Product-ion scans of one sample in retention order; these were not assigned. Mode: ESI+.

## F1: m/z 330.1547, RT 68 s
pic 321.277 / 3
pic 313.289 / 11
pic 312.250 / 18
pic 295.360 / 2
pic 294.075 / 5
pic 277.239 / 3
pic 273.336 / 3
pic 262.309 / 5
pic 258.245 / 15
pic 229.212 / 6
pic 213.254 / 5
pic 197.159 / 4
pic 186.046 / 100
pic 183.155 / 4

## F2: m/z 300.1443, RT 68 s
pic 283.191 / 100
pic 282.342 / 48
pic 281.277 / 12
pic 278.779 / 7
pic 270.096 / 6
pic 268.122 / 17
pic 258.286 / 14
pic 252.991 / 8
pic 242.092 / 11
pic 240.182 / 11
pic 214.890 / 7
pic 212.203 / 6
pic 186.070 / 7
pic 172.214 / 17

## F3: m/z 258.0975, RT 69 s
pic 241.222 / 100
pic 238.961 / 15
pic 238.126 / 16
pic 230.138 / 14
pic 223.039 / 38
pic 222.067 / 33
pic 213.171 / 15
pic 200.850 / 12
pic 198.240 / 16
pic 186.155 / 42
pic 183.199 / 12
pic 143.108 / 16
pic 106.088 / 10
pic 95.116 / 63

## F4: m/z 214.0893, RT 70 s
pic 197.053 / 52
pic 196.214 / 100
pic 195.222 / 27
pic 179.161 / 15
pic 171.106 / 16
pic 168.036 / 6
pic 167.130 / 10
pic 158.167 / 21
pic 156.906 / 7
pic 156.170 / 7
pic 145.979 / 15
pic 95.033 / 10
pic 88.078 / 18
pic 83.051 / 7

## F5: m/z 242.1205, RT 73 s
pic 234.264 / 11
pic 225.135 / 33
pic 224.231 / 66
pic 205.262 / 8
pic 200.219 / 13
pic 198.203 / 7
pic 196.203 / 9
pic 184.089 / 26
pic 183.234 / 18
pic 182.021 / 100
pic 153.178 / 6
pic 148.178 / 9
pic 144.085 / 6
pic 97.085 / 6

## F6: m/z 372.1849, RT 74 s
pic 356.192 / 15
pic 355.283 / 100
pic 354.218 / 68
pic 335.948 / 27
pic 327.330 / 11
pic 314.252 / 24
pic 300.161 / 22
pic 260.304 / 12
pic 228.127 / 16
pic 198.014 / 15
pic 187.226 / 37
pic 186.075 / 86
pic 159.181 / 22
pic 130.109 / 12

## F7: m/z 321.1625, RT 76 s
pic 303.259 / 100
pic 285.077 / 15
pic 279.299 / 26
pic 263.792 / 8
pic 262.904 / 16
pic 261.169 / 15
pic 233.089 / 8
pic 215.206 / 18
pic 195.092 / 54
pic 181.068 / 8
pic 165.018 / 9
pic 136.063 / 50
pic 133.017 / 22
pic 89.121 / 11

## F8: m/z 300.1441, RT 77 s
pic 283.211 / 100
pic 282.122 / 78
pic 268.028 / 12
pic 265.295 / 10
pic 264.027 / 40
pic 242.826 / 7
pic 242.112 / 8
pic 219.109 / 9
pic 209.065 / 9
pic 203.050 / 14
pic 199.108 / 13
pic 189.238 / 7
pic 168.039 / 52
pic 157.192 / 11

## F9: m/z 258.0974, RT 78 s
pic 240.920 / 66
pic 240.202 / 100
pic 239.225 / 10
pic 226.230 / 14
pic 216.959 / 10
pic 212.034 / 10
pic 200.163 / 10
pic 185.953 / 21
pic 184.142 / 12
pic 183.117 / 11
pic 173.111 / 17
pic 162.175 / 19
pic 95.113 / 22
pic 89.119 / 18

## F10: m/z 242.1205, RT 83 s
pic 228.823 / 19
pic 225.160 / 28
pic 224.199 / 40
pic 199.891 / 36
pic 197.205 / 11
pic 196.026 / 17
pic 184.104 / 12
pic 183.142 / 45
pic 182.183 / 100
pic 168.166 / 6
pic 143.098 / 5
pic 127.129 / 18
pic 124.136 / 7
pic 123.086 / 25

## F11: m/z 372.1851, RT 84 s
pic 356.076 / 15
pic 355.257 / 63
pic 354.170 / 70
pic 337.155 / 20
pic 336.156 / 11
pic 329.190 / 16
pic 328.227 / 20
pic 314.131 / 12
pic 304.166 / 12
pic 283.352 / 13
pic 272.125 / 12
pic 187.151 / 43
pic 186.058 / 100
pic 159.132 / 13

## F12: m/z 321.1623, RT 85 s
pic 311.794 / 34
pic 303.204 / 100
pic 293.287 / 13
pic 285.152 / 14
pic 278.911 / 31
pic 277.169 / 16
pic 264.087 / 12
pic 263.054 / 32
pic 233.066 / 19
pic 215.167 / 14
pic 195.173 / 60
pic 171.075 / 16
pic 136.132 / 42
pic 133.105 / 30

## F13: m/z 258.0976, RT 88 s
pic 240.111 / 100
pic 230.025 / 10
pic 226.123 / 15
pic 222.023 / 15
pic 202.191 / 21
pic 201.090 / 10
pic 200.220 / 13
pic 198.954 / 10
pic 198.106 / 44
pic 190.170 / 13
pic 187.091 / 12
pic 175.226 / 24
pic 159.814 / 24
pic 108.982 / 23

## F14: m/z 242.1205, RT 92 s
pic 225.210 / 50
pic 224.119 / 77
pic 213.922 / 5
pic 211.189 / 14
pic 207.173 / 14
pic 206.165 / 15
pic 200.096 / 25
pic 185.216 / 4
pic 182.134 / 100
pic 173.199 / 21
pic 165.194 / 15
pic 160.124 / 16
pic 123.050 / 9
pic 60.092 / 5

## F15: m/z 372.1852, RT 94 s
pic 356.096 / 12
pic 355.263 / 100
pic 354.196 / 95
pic 345.022 / 10
pic 337.105 / 11
pic 330.999 / 14
pic 327.248 / 16
pic 314.123 / 15
pic 309.104 / 11
pic 256.012 / 10
pic 187.124 / 16
pic 186.105 / 98
pic 147.166 / 11
pic 129.025 / 15

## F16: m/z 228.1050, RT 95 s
pic 211.171 / 100
pic 210.146 / 85
pic 200.008 / 34
pic 193.071 / 97
pic 192.180 / 84
pic 186.947 / 46
pic 184.173 / 12
pic 175.078 / 16
pic 169.189 / 56
pic 168.017 / 33
pic 128.094 / 8
pic 115.019 / 34
pic 114.115 / 10
pic 108.090 / 20

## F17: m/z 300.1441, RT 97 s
pic 283.224 / 100
pic 282.211 / 43
pic 272.158 / 8
pic 265.174 / 26
pic 258.290 / 10
pic 256.018 / 10
pic 254.139 / 9
pic 242.166 / 13
pic 240.170 / 13
pic 232.174 / 9
pic 199.893 / 12
pic 184.111 / 11
pic 180.170 / 10
pic 95.085 / 8

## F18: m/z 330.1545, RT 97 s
pic 320.153 / 4
pic 313.266 / 6
pic 312.310 / 15
pic 294.128 / 9
pic 284.125 / 4
pic 269.260 / 4
pic 258.112 / 11
pic 256.305 / 7
pic 238.133 / 4
pic 236.979 / 5
pic 230.169 / 4
pic 207.083 / 5
pic 186.118 / 100
pic 145.116 / 22

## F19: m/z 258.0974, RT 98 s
pic 241.192 / 84
pic 240.129 / 100
pic 223.259 / 35
pic 222.060 / 14
pic 217.869 / 15
pic 211.248 / 13
pic 198.769 / 12
pic 188.190 / 37
pic 186.154 / 39
pic 183.191 / 23
pic 168.054 / 19
pic 155.152 / 37
pic 109.103 / 36
pic 104.133 / 14

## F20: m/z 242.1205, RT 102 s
pic 225.197 / 16
pic 224.060 / 100
pic 205.100 / 3
pic 200.147 / 25
pic 198.252 / 7
pic 196.087 / 5
pic 182.180 / 39
pic 179.221 / 7
pic 165.209 / 5
pic 164.190 / 4
pic 156.158 / 4
pic 142.125 / 18
pic 133.898 / 4
pic 114.025 / 9

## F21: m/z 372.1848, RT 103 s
pic 355.240 / 90
pic 354.026 / 37
pic 337.290 / 12
pic 314.175 / 38
pic 301.022 / 8
pic 300.250 / 16
pic 272.173 / 8
pic 260.194 / 10
pic 257.011 / 20
pic 185.999 / 100
pic 177.082 / 12
pic 159.126 / 17
pic 129.013 / 8
pic 121.062 / 13

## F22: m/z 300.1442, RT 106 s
pic 283.193 / 100
pic 282.121 / 42
pic 266.840 / 5
pic 265.224 / 7
pic 256.270 / 10
pic 254.309 / 8
pic 242.142 / 29
pic 240.071 / 7
pic 232.070 / 8
pic 212.171 / 5
pic 207.218 / 8
pic 190.198 / 5
pic 182.123 / 11
pic 106.091 / 5

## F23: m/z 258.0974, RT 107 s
pic 258.098 / 84
pic 241.224 / 100
pic 240.152 / 76
pic 212.939 / 16
pic 211.097 / 29
pic 199.963 / 33
pic 187.062 / 16
pic 183.097 / 38
pic 173.094 / 22
pic 156.097 / 23
pic 152.181 / 39
pic 109.051 / 14
pic 104.998 / 17
pic 95.106 / 27

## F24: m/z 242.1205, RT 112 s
pic 225.174 / 31
pic 224.169 / 93
pic 223.128 / 17
pic 201.911 / 14
pic 198.085 / 11
pic 186.095 / 16
pic 183.091 / 60
pic 182.113 / 100
pic 166.170 / 9
pic 165.009 / 13
pic 148.988 / 9
pic 142.065 / 13
pic 110.138 / 13
pic 95.109 / 9

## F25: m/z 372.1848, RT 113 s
pic 356.050 / 18
pic 355.221 / 51
pic 354.187 / 46
pic 336.954 / 9
pic 336.154 / 15
pic 315.256 / 14
pic 314.218 / 18
pic 312.042 / 11
pic 309.200 / 10
pic 260.123 / 16
pic 235.138 / 9
pic 228.220 / 8
pic 187.149 / 19
pic 186.055 / 100

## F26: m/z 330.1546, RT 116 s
pic 313.231 / 16
pic 312.141 / 20
pic 311.145 / 18
pic 295.136 / 5
pic 272.340 / 12
pic 270.325 / 11
pic 258.141 / 20
pic 255.232 / 4
pic 238.263 / 6
pic 229.232 / 5
pic 206.084 / 7
pic 185.972 / 100
pic 97.119 / 6
pic 73.052 / 8

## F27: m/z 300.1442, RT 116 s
pic 283.135 / 100
pic 282.079 / 52
pic 269.337 / 9
pic 264.119 / 7
pic 255.144 / 12
pic 246.039 / 8
pic 242.023 / 7
pic 227.146 / 11
pic 210.207 / 12
pic 180.111 / 8
pic 165.129 / 23
pic 151.995 / 15
pic 109.095 / 5
pic 106.105 / 7

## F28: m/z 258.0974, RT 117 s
pic 241.230 / 100
pic 240.156 / 72
pic 239.239 / 34
pic 219.260 / 16
pic 217.054 / 18
pic 213.192 / 18
pic 201.927 / 17
pic 199.190 / 16
pic 198.111 / 14
pic 190.221 / 11
pic 181.085 / 14
pic 176.217 / 10
pic 128.143 / 17
pic 83.104 / 12

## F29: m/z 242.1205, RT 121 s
pic 227.101 / 18
pic 225.170 / 14
pic 224.124 / 93
pic 214.061 / 17
pic 205.166 / 11
pic 204.217 / 14
pic 200.049 / 47
pic 196.151 / 28
pic 188.199 / 4
pic 184.196 / 38
pic 182.991 / 27
pic 182.116 / 100
pic 164.188 / 13
pic 157.091 / 7

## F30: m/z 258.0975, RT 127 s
pic 241.258 / 100
pic 239.290 / 14
pic 230.207 / 33
pic 228.903 / 51
pic 222.014 / 51
pic 216.154 / 23
pic 213.988 / 38
pic 201.259 / 17
pic 200.163 / 45
pic 186.170 / 56
pic 185.187 / 12
pic 169.036 / 34
pic 164.207 / 13
pic 109.086 / 22

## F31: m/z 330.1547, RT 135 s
pic 313.072 / 16
pic 312.087 / 51
pic 311.189 / 26
pic 298.150 / 6
pic 295.361 / 10
pic 293.929 / 6
pic 270.160 / 16
pic 258.053 / 39
pic 257.062 / 11
pic 256.218 / 14
pic 238.274 / 7
pic 186.045 / 100
pic 145.120 / 35
pic 73.103 / 11

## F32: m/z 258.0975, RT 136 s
pic 241.122 / 90
pic 240.184 / 100
pic 239.099 / 6
pic 225.161 / 11
pic 223.108 / 6
pic 216.908 / 13
pic 214.110 / 23
pic 212.074 / 6
pic 201.191 / 10
pic 186.093 / 17
pic 167.076 / 12
pic 123.121 / 11
pic 112.135 / 5
pic 89.046 / 7

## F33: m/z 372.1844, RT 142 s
pic 356.086 / 15
pic 355.208 / 100
pic 354.222 / 87
pic 340.146 / 23
pic 327.225 / 16
pic 314.248 / 25
pic 312.301 / 13
pic 300.138 / 14
pic 287.061 / 15
pic 256.983 / 13
pic 252.156 / 16
pic 187.202 / 30
pic 186.104 / 66
pic 159.155 / 15

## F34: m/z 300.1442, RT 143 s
pic 283.276 / 81
pic 282.273 / 81
pic 281.199 / 36
pic 268.151 / 66
pic 256.092 / 24
pic 241.027 / 19
pic 239.190 / 100
pic 228.270 / 26
pic 183.160 / 22
pic 182.175 / 28
pic 180.010 / 23
pic 172.072 / 25
pic 168.068 / 55
pic 152.106 / 32

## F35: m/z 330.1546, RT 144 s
pic 330.151 / 100
pic 313.324 / 5
pic 312.268 / 8
pic 311.076 / 5
pic 298.248 / 2
pic 272.178 / 3
pic 270.132 / 5
pic 258.168 / 5
pic 255.247 / 3
pic 245.179 / 6
pic 207.123 / 2
pic 186.027 / 23
pic 145.068 / 10
pic 73.006 / 3

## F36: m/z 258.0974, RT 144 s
pic 241.121 / 100
pic 240.202 / 98
pic 230.187 / 17
pic 225.031 / 15
pic 223.129 / 18
pic 208.187 / 12
pic 200.918 / 10
pic 200.128 / 26
pic 198.110 / 19
pic 175.128 / 6
pic 158.168 / 6
pic 113.103 / 21
pic 106.083 / 6
pic 80.991 / 7

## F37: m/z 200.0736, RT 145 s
pic 183.147 / 22
pic 182.118 / 100
pic 181.154 / 27
pic 169.181 / 5
pic 168.212 / 3
pic 167.093 / 2
pic 165.083 / 6
pic 155.063 / 4
pic 154.169 / 3
pic 150.100 / 4
pic 142.168 / 3
pic 141.047 / 3
pic 140.130 / 3
pic 139.097 / 4

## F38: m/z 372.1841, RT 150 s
pic 356.150 / 32
pic 355.220 / 78
pic 354.225 / 51
pic 353.190 / 15
pic 314.040 / 20
pic 313.051 / 18
pic 312.063 / 20
pic 300.187 / 22
pic 286.879 / 27
pic 256.928 / 22
pic 256.314 / 12
pic 187.129 / 32
pic 186.056 / 100
pic 159.098 / 12

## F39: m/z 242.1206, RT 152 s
pic 225.202 / 17
pic 224.157 / 100
pic 214.153 / 7
pic 200.221 / 26
pic 197.018 / 7
pic 185.156 / 8
pic 183.031 / 16
pic 182.026 / 30
pic 178.112 / 7
pic 169.805 / 15
pic 156.928 / 6
pic 155.151 / 12
pic 144.904 / 7
pic 86.109 / 6

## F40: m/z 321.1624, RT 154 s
pic 304.200 / 12
pic 303.113 / 100
pic 293.272 / 11
pic 285.233 / 13
pic 279.124 / 12
pic 262.809 / 13
pic 203.102 / 17
pic 195.205 / 35
pic 186.135 / 9
pic 177.213 / 11
pic 171.214 / 9
pic 136.127 / 45
pic 133.080 / 15
pic 89.126 / 13

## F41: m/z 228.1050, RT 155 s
pic 212.116 / 6
pic 211.108 / 67
pic 210.183 / 100
pic 200.169 / 3
pic 198.232 / 3
pic 193.228 / 35
pic 186.996 / 11
pic 169.208 / 7
pic 168.177 / 4
pic 147.152 / 4
pic 140.092 / 5
pic 124.021 / 2
pic 112.051 / 2
pic 96.946 / 3

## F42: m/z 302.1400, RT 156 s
pic 285.219 / 41
pic 284.178 / 100
pic 274.239 / 29
pic 244.894 / 29
pic 244.058 / 40
pic 243.086 / 28
pic 242.063 / 38
pic 241.250 / 39
pic 226.169 / 20
pic 217.025 / 61
pic 195.045 / 28
pic 182.165 / 18
pic 167.965 / 29
pic 128.949 / 22

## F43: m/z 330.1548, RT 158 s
pic 313.271 / 30
pic 312.265 / 37
pic 311.207 / 19
pic 298.194 / 10
pic 273.023 / 11
pic 270.919 / 10
pic 270.142 / 14
pic 258.057 / 22
pic 255.191 / 11
pic 238.292 / 16
pic 207.045 / 15
pic 186.086 / 100
pic 145.124 / 14
pic 128.897 / 9

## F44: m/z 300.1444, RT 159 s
pic 283.059 / 100
pic 282.096 / 60
pic 272.321 / 11
pic 264.227 / 11
pic 254.204 / 14
pic 242.076 / 10
pic 239.162 / 16
pic 209.044 / 11
pic 203.153 / 22
pic 199.104 / 11
pic 198.190 / 13
pic 166.091 / 20
pic 157.076 / 8
pic 94.085 / 8

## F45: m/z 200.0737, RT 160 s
pic 183.165 / 47
pic 182.126 / 100
pic 181.133 / 58
pic 172.164 / 13
pic 170.190 / 6
pic 168.075 / 10
pic 158.989 / 6
pic 149.895 / 8
pic 147.132 / 4
pic 142.105 / 9
pic 139.095 / 6
pic 128.173 / 4
pic 126.050 / 5
pic 123.105 / 7

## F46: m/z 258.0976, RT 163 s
pic 241.096 / 100
pic 240.134 / 46
pic 226.196 / 14
pic 223.121 / 38
pic 212.235 / 17
pic 200.163 / 14
pic 198.154 / 14
pic 197.107 / 21
pic 186.043 / 15
pic 185.134 / 24
pic 183.158 / 10
pic 151.136 / 8
pic 107.026 / 9
pic 93.120 / 10

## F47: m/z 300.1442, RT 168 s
pic 283.090 / 100
pic 282.208 / 44
pic 268.213 / 9
pic 265.216 / 28
pic 258.195 / 8
pic 247.279 / 18
pic 243.087 / 10
pic 242.172 / 14
pic 241.065 / 10
pic 240.083 / 15
pic 239.226 / 10
pic 237.018 / 16
pic 207.821 / 37
pic 203.156 / 52

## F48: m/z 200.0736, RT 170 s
pic 183.118 / 22
pic 182.151 / 100
pic 181.018 / 29
pic 168.146 / 6
pic 167.123 / 5
pic 165.152 / 5
pic 164.177 / 8
pic 159.042 / 5
pic 157.941 / 8
pic 141.095 / 4
pic 139.997 / 18
pic 137.110 / 9
pic 132.091 / 5
pic 123.127 / 6

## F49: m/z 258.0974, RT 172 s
pic 241.252 / 100
pic 239.184 / 7
pic 226.265 / 4
pic 223.068 / 16
pic 213.100 / 5
pic 197.896 / 13
pic 197.062 / 9
pic 186.177 / 12
pic 183.990 / 4
pic 182.106 / 4
pic 180.005 / 4
pic 124.144 / 4
pic 89.059 / 10
pic 72.037 / 6

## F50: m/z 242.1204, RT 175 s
pic 225.156 / 34
pic 224.061 / 52
pic 214.155 / 6
pic 210.115 / 22
pic 200.211 / 18
pic 196.159 / 6
pic 186.136 / 10
pic 184.170 / 17
pic 182.143 / 100
pic 170.028 / 18
pic 157.000 / 6
pic 152.175 / 8
pic 136.110 / 5
pic 128.161 / 17

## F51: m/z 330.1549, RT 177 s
pic 330.151 / 100
pic 313.247 / 8
pic 312.281 / 10
pic 311.339 / 6
pic 295.001 / 2
pic 258.186 / 6
pic 244.888 / 2
pic 240.061 / 2
pic 237.241 / 3
pic 207.253 / 3
pic 186.026 / 35
pic 148.134 / 5
pic 145.151 / 7
pic 73.095 / 5

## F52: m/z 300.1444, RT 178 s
pic 283.170 / 100
pic 282.254 / 85
pic 281.255 / 10
pic 256.967 / 10
pic 243.173 / 19
pic 242.203 / 13
pic 241.258 / 8
pic 237.198 / 12
pic 232.212 / 8
pic 228.037 / 10
pic 226.151 / 26
pic 212.101 / 7
pic 203.189 / 12
pic 186.187 / 7

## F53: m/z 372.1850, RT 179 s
pic 372.181 / 100
pic 356.125 / 3
pic 355.210 / 15
pic 354.190 / 13
pic 353.308 / 4
pic 337.162 / 5
pic 335.970 / 3
pic 328.106 / 5
pic 314.222 / 4
pic 269.198 / 4
pic 260.132 / 5
pic 187.143 / 7
pic 186.087 / 18
pic 178.202 / 4

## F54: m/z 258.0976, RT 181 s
pic 241.275 / 100
pic 240.203 / 42
pic 239.162 / 8
pic 230.158 / 8
pic 226.288 / 22
pic 212.043 / 14
pic 200.176 / 13
pic 198.128 / 17
pic 187.113 / 10
pic 183.866 / 12
pic 170.092 / 9
pic 141.007 / 12
pic 112.083 / 8
pic 109.083 / 12

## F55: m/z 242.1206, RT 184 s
pic 225.136 / 95
pic 224.209 / 83
pic 214.272 / 46
pic 206.229 / 21
pic 200.187 / 12
pic 197.092 / 15
pic 186.053 / 13
pic 183.172 / 57
pic 182.046 / 100
pic 174.153 / 18
pic 170.120 / 13
pic 164.099 / 14
pic 156.170 / 15
pic 127.102 / 14

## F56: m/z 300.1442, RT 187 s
pic 283.243 / 100
pic 282.299 / 93
pic 281.275 / 18
pic 268.053 / 20
pic 254.201 / 6
pic 229.264 / 12
pic 228.044 / 10
pic 215.965 / 15
pic 212.201 / 10
pic 210.068 / 12
pic 199.044 / 7
pic 168.117 / 11
pic 138.117 / 11
pic 119.162 / 11

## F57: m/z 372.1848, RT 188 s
pic 372.188 / 100
pic 356.123 / 4
pic 355.215 / 18
pic 354.198 / 11
pic 337.287 / 2
pic 336.328 / 5
pic 314.062 / 3
pic 300.139 / 5
pic 295.304 / 2
pic 259.156 / 3
pic 228.127 / 3
pic 187.132 / 3
pic 186.084 / 18
pic 159.131 / 2

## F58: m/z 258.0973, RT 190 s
pic 241.305 / 100
pic 239.954 / 99
pic 228.039 / 13
pic 225.956 / 8
pic 223.104 / 16
pic 222.243 / 11
pic 216.017 / 9
pic 201.046 / 20
pic 198.962 / 15
pic 198.207 / 38
pic 186.088 / 63
pic 185.187 / 22
pic 184.111 / 16
pic 183.132 / 18

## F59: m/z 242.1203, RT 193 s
pic 226.165 / 20
pic 225.125 / 94
pic 211.858 / 22
pic 210.196 / 31
pic 205.929 / 23
pic 200.090 / 47
pic 196.205 / 22
pic 188.230 / 24
pic 186.125 / 37
pic 183.203 / 66
pic 182.047 / 100
pic 174.079 / 19
pic 165.116 / 18
pic 138.109 / 16

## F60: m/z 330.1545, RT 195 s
pic 313.236 / 28
pic 312.301 / 40
pic 311.363 / 19
pic 288.215 / 6
pic 272.265 / 7
pic 269.723 / 16
pic 258.174 / 15
pic 255.256 / 14
pic 239.098 / 7
pic 238.276 / 7
pic 207.143 / 21
pic 186.042 / 100
pic 145.185 / 28
pic 139.148 / 7

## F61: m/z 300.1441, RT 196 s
pic 283.112 / 100
pic 282.147 / 68
pic 272.210 / 9
pic 271.263 / 13
pic 263.079 / 8
pic 257.158 / 8
pic 243.728 / 17
pic 241.965 / 22
pic 228.877 / 14
pic 226.186 / 9
pic 212.055 / 21
pic 200.149 / 14
pic 182.927 / 8
pic 176.848 / 10

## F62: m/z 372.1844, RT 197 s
pic 356.016 / 26
pic 355.169 / 88
pic 354.207 / 68
pic 335.901 / 22
pic 330.988 / 16
pic 327.984 / 14
pic 314.228 / 14
pic 312.840 / 31
pic 300.094 / 23
pic 269.229 / 20
pic 260.312 / 28
pic 187.232 / 14
pic 186.078 / 100
pic 115.127 / 22

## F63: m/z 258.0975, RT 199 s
pic 241.125 / 100
pic 240.114 / 69
pic 223.176 / 9
pic 222.240 / 14
pic 201.072 / 28
pic 199.147 / 17
pic 186.034 / 18
pic 175.108 / 10
pic 170.094 / 9
pic 160.206 / 10
pic 141.177 / 16
pic 137.122 / 11
pic 109.084 / 18
pic 92.987 / 17

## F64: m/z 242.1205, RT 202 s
pic 224.149 / 100
pic 205.819 / 11
pic 198.051 / 7
pic 197.237 / 27
pic 184.037 / 18
pic 183.179 / 32
pic 182.098 / 50
pic 178.054 / 5
pic 170.097 / 4
pic 165.058 / 9
pic 156.095 / 5
pic 137.985 / 9
pic 121.061 / 9
pic 106.966 / 6

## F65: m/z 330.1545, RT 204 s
pic 313.292 / 21
pic 312.275 / 18
pic 311.338 / 11
pic 285.960 / 8
pic 276.080 / 4
pic 270.160 / 15
pic 259.268 / 4
pic 258.249 / 9
pic 256.203 / 6
pic 255.173 / 13
pic 228.987 / 4
pic 219.244 / 6
pic 186.119 / 100
pic 145.170 / 28

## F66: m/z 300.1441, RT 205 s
pic 300.144 / 100
pic 283.198 / 47
pic 282.285 / 27
pic 280.286 / 2
pic 258.211 / 3
pic 244.843 / 2
pic 242.285 / 6
pic 208.141 / 2
pic 168.172 / 4
pic 154.005 / 3
pic 150.024 / 2
pic 137.887 / 2
pic 126.097 / 2
pic 106.109 / 2

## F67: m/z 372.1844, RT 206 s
pic 372.184 / 100
pic 356.179 / 4
pic 355.310 / 14
pic 354.174 / 17
pic 337.203 / 4
pic 336.188 / 4
pic 315.214 / 3
pic 314.092 / 4
pic 312.129 / 6
pic 300.198 / 3
pic 268.280 / 5
pic 260.282 / 3
pic 186.092 / 21
pic 159.101 / 3

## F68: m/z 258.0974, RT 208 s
pic 241.198 / 77
pic 240.171 / 100
pic 239.217 / 14
pic 226.253 / 5
pic 225.197 / 5
pic 223.195 / 6
pic 200.065 / 11
pic 199.041 / 7
pic 198.039 / 7
pic 186.110 / 27
pic 176.133 / 6
pic 173.123 / 20
pic 136.041 / 6
pic 88.022 / 12

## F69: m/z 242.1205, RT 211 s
pic 225.017 / 67
pic 214.167 / 39
pic 209.083 / 26
pic 207.192 / 18
pic 206.028 / 31
pic 200.085 / 61
pic 184.023 / 43
pic 183.183 / 100
pic 182.230 / 100
pic 171.174 / 20
pic 168.137 / 42
pic 124.079 / 35
pic 110.093 / 34
pic 81.051 / 23

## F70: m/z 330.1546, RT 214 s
pic 313.219 / 21
pic 312.248 / 17
pic 311.315 / 18
pic 291.997 / 9
pic 272.085 / 6
pic 270.168 / 13
pic 262.124 / 14
pic 258.086 / 12
pic 253.930 / 10
pic 237.157 / 10
pic 186.098 / 100
pic 185.178 / 6
pic 145.108 / 36
pic 72.999 / 6

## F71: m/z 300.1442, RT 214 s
pic 283.181 / 100
pic 282.200 / 95
pic 281.129 / 8
pic 265.199 / 14
pic 257.732 / 11
pic 254.080 / 9
pic 237.207 / 10
pic 190.186 / 8
pic 189.238 / 14
pic 168.101 / 18
pic 166.977 / 21
pic 166.191 / 8
pic 128.951 / 10
pic 122.090 / 11

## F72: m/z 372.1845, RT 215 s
pic 356.148 / 13
pic 355.151 / 100
pic 354.155 / 80
pic 335.980 / 21
pic 330.076 / 11
pic 312.947 / 16
pic 312.083 / 21
pic 300.134 / 17
pic 269.234 / 21
pic 260.135 / 20
pic 229.046 / 12
pic 186.981 / 16
pic 186.048 / 62
pic 159.041 / 15

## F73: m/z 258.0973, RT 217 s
pic 241.165 / 100
pic 239.173 / 15
pic 222.201 / 9
pic 221.178 / 11
pic 220.190 / 10
pic 217.032 / 15
pic 216.110 / 16
pic 212.202 / 10
pic 201.173 / 29
pic 198.020 / 17
pic 186.171 / 34
pic 183.135 / 25
pic 151.033 / 12
pic 86.077 / 8

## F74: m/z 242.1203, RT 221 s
pic 224.145 / 100
pic 210.117 / 32
pic 206.249 / 17
pic 201.115 / 18
pic 200.039 / 58
pic 199.139 / 22
pic 198.243 / 12
pic 196.218 / 24
pic 183.094 / 39
pic 182.045 / 79
pic 168.143 / 17
pic 151.147 / 13
pic 139.141 / 13
pic 125.098 / 9

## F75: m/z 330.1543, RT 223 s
pic 321.216 / 8
pic 313.266 / 23
pic 312.350 / 24
pic 293.905 / 8
pic 272.176 / 9
pic 270.313 / 17
pic 268.203 / 10
pic 258.179 / 25
pic 254.044 / 10
pic 253.054 / 9
pic 251.981 / 10
pic 186.039 / 100
pic 145.106 / 23
pic 73.068 / 10

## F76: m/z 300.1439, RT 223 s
pic 300.148 / 100
pic 283.227 / 20
pic 282.172 / 20
pic 270.028 / 1
pic 265.133 / 9
pic 256.252 / 7
pic 244.042 / 4
pic 231.992 / 3
pic 230.099 / 2
pic 225.172 / 2
pic 222.930 / 1
pic 198.966 / 4
pic 159.070 / 2
pic 123.149 / 2

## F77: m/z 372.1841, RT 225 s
pic 363.161 / 23
pic 356.102 / 21
pic 355.099 / 91
pic 354.142 / 76
pic 344.229 / 13
pic 341.874 / 14
pic 337.124 / 31
pic 314.052 / 22
pic 312.048 / 14
pic 300.121 / 20
pic 260.277 / 24
pic 225.954 / 11
pic 187.205 / 31
pic 186.044 / 100

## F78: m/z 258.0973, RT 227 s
pic 258.097 / 54
pic 241.198 / 100
pic 240.078 / 61
pic 226.247 / 22
pic 216.859 / 14
pic 215.227 / 9
pic 212.165 / 8
pic 201.051 / 10
pic 190.135 / 16
pic 186.125 / 35
pic 183.022 / 22
pic 182.029 / 10
pic 129.166 / 17
pic 127.128 / 9

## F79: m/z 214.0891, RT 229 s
pic 199.204 / 65
pic 195.031 / 71
pic 186.167 / 70
pic 179.209 / 100
pic 177.226 / 35
pic 172.112 / 99
pic 170.929 / 32
pic 161.161 / 21
pic 157.959 / 52
pic 157.150 / 79
pic 142.086 / 87
pic 140.985 / 51
pic 112.152 / 21
pic 68.949 / 25

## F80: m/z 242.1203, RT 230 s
pic 225.207 / 35
pic 224.156 / 100
pic 214.157 / 34
pic 211.899 / 8
pic 206.932 / 12
pic 183.920 / 8
pic 183.191 / 42
pic 182.186 / 67
pic 181.169 / 20
pic 165.107 / 19
pic 157.106 / 10
pic 154.138 / 6
pic 149.111 / 14
pic 124.975 / 9

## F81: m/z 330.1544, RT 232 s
pic 330.154 / 100
pic 313.114 / 7
pic 312.232 / 10
pic 311.377 / 6
pic 270.338 / 11
pic 268.287 / 3
pic 258.110 / 7
pic 254.029 / 19
pic 253.053 / 7
pic 252.076 / 9
pic 251.106 / 8
pic 207.170 / 4
pic 186.142 / 36
pic 145.158 / 8

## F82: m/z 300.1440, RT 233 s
pic 283.144 / 100
pic 282.217 / 70
pic 281.313 / 19
pic 265.804 / 17
pic 254.271 / 34
pic 252.226 / 9
pic 243.185 / 16
pic 242.070 / 52
pic 230.124 / 12
pic 226.128 / 11
pic 224.131 / 14
pic 210.950 / 31
pic 186.171 / 9
pic 129.929 / 14

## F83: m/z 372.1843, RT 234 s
pic 356.217 / 15
pic 355.251 / 100
pic 354.335 / 90
pic 336.055 / 18
pic 331.033 / 14
pic 316.268 / 16
pic 314.156 / 21
pic 312.064 / 36
pic 269.255 / 14
pic 260.168 / 18
pic 256.916 / 20
pic 211.022 / 16
pic 187.096 / 29
pic 186.094 / 93

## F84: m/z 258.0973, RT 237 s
pic 241.138 / 100
pic 240.182 / 82
pic 238.976 / 12
pic 227.974 / 17
pic 226.189 / 18
pic 201.156 / 49
pic 198.112 / 14
pic 197.212 / 19
pic 195.171 / 11
pic 185.105 / 14
pic 183.160 / 40
pic 167.109 / 18
pic 109.101 / 15
pic 92.994 / 14

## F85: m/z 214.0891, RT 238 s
pic 197.167 / 46
pic 196.118 / 100
pic 195.170 / 20
pic 186.037 / 13
pic 179.155 / 18
pic 178.086 / 26
pic 177.185 / 24
pic 171.155 / 18
pic 158.149 / 22
pic 155.182 / 21
pic 153.852 / 21
pic 151.132 / 15
pic 136.089 / 28
pic 134.178 / 25

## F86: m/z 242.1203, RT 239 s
pic 225.209 / 25
pic 224.202 / 100
pic 218.974 / 13
pic 200.039 / 13
pic 196.198 / 14
pic 183.120 / 27
pic 182.164 / 66
pic 178.170 / 9
pic 167.197 / 16
pic 165.148 / 11
pic 156.904 / 7
pic 156.142 / 6
pic 141.982 / 5
pic 118.060 / 6

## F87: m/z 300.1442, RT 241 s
pic 283.197 / 85
pic 282.052 / 100
pic 264.173 / 16
pic 259.185 / 8
pic 257.202 / 8
pic 243.197 / 10
pic 226.263 / 8
pic 225.174 / 18
pic 213.160 / 9
pic 210.016 / 9
pic 200.203 / 9
pic 194.092 / 8
pic 168.181 / 20
pic 165.170 / 11

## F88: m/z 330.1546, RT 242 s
pic 313.165 / 17
pic 312.222 / 28
pic 311.315 / 30
pic 295.074 / 9
pic 272.972 / 8
pic 272.047 / 11
pic 270.187 / 57
pic 268.309 / 22
pic 258.220 / 16
pic 255.233 / 15
pic 237.235 / 7
pic 207.165 / 12
pic 186.064 / 100
pic 145.146 / 45

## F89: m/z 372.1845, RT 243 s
pic 356.726 / 20
pic 356.048 / 23
pic 355.201 / 90
pic 354.265 / 63
pic 353.330 / 44
pic 337.217 / 16
pic 335.849 / 18
pic 314.294 / 36
pic 305.214 / 16
pic 300.089 / 33
pic 268.245 / 16
pic 260.270 / 29
pic 186.003 / 100
pic 159.122 / 15

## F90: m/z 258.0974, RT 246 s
pic 258.100 / 58
pic 241.133 / 100
pic 240.118 / 93
pic 224.210 / 10
pic 216.888 / 10
pic 212.009 / 14
pic 202.248 / 18
pic 201.042 / 24
pic 199.105 / 16
pic 197.979 / 43
pic 186.009 / 12
pic 158.009 / 13
pic 109.119 / 10
pic 95.076 / 7

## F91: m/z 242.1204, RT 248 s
pic 225.143 / 64
pic 224.194 / 100
pic 201.146 / 12
pic 200.147 / 36
pic 198.208 / 14
pic 183.192 / 59
pic 182.104 / 92
pic 172.080 / 4
pic 153.022 / 7
pic 146.009 / 9
pic 128.083 / 10
pic 124.022 / 5

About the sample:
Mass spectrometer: LTQ Velos ETD
Run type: blank
Method: lipidomics LC-MS/MS positive mode
Study: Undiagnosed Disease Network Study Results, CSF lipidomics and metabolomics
